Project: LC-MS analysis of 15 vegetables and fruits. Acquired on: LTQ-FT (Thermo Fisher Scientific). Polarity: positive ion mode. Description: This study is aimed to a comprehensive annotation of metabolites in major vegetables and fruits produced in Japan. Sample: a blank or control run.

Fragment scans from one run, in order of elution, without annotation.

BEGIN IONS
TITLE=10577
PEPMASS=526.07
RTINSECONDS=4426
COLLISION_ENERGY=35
275.12 11
367.07 13
398.61 50
399.51 100
400.31 51
484.41 14
490.02 11
507.42 13
508.42 18
509.05 15
END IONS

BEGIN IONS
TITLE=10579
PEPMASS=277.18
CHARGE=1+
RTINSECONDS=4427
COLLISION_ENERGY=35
235.10 100
END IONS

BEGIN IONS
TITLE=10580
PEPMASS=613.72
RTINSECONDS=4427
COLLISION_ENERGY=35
305.44 50
307.15 58
342.94 51
415.20 54
455.11 46
483.51 39
567.91 48
579.59 44
595.19 100
596.13 60
END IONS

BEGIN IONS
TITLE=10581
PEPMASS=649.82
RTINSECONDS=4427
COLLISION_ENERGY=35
379.34 19
397.18 27
398.02 100
524.11 36
575.34 19
576.03 19
589.82 31
591.41 28
603.93 22
631.36 74
END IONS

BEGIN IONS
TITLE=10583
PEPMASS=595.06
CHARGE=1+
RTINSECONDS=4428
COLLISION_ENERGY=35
307.06 3
342.99 100
360.68 6
END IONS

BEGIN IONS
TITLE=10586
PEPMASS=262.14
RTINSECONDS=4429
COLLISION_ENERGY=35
145.93 10
159.93 4
202.05 27
203.16 10
205.99 100
246.16 3
247.16 66
262.09 7
END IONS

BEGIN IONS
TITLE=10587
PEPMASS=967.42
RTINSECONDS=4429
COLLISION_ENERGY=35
605.38 38
673.35 94
688.07 100
694.81 50
695.50 71
698.49 41
831.36 39
865.05 33
874.94 75
928.42 40
END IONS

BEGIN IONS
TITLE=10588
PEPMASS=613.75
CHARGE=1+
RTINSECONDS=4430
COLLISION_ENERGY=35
307.33 43
344.12 24
349.33 32
360.93 50
551.05 25
567.41 63
578.32 30
595.41 100
596.28 28
613.66 24
END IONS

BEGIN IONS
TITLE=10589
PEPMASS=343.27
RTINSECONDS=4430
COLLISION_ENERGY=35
307.10 8
325.19 100
END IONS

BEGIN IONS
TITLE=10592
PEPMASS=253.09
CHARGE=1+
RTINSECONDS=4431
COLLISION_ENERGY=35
128.94 10
129.91 19
150.90 77
152.00 100
152.88 6
166.93 6
198.06 11
226.04 12
239.14 28
253.12 15
END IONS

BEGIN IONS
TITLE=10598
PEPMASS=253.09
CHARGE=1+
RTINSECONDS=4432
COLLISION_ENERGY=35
128.93 5
129.72 9
150.90 100
151.95 74
168.04 5
170.40 7
197.89 7
226.09 20
239.11 32
253.00 26
END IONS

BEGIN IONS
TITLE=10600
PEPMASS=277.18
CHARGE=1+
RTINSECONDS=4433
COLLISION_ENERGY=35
235.08 15
236.11 100
END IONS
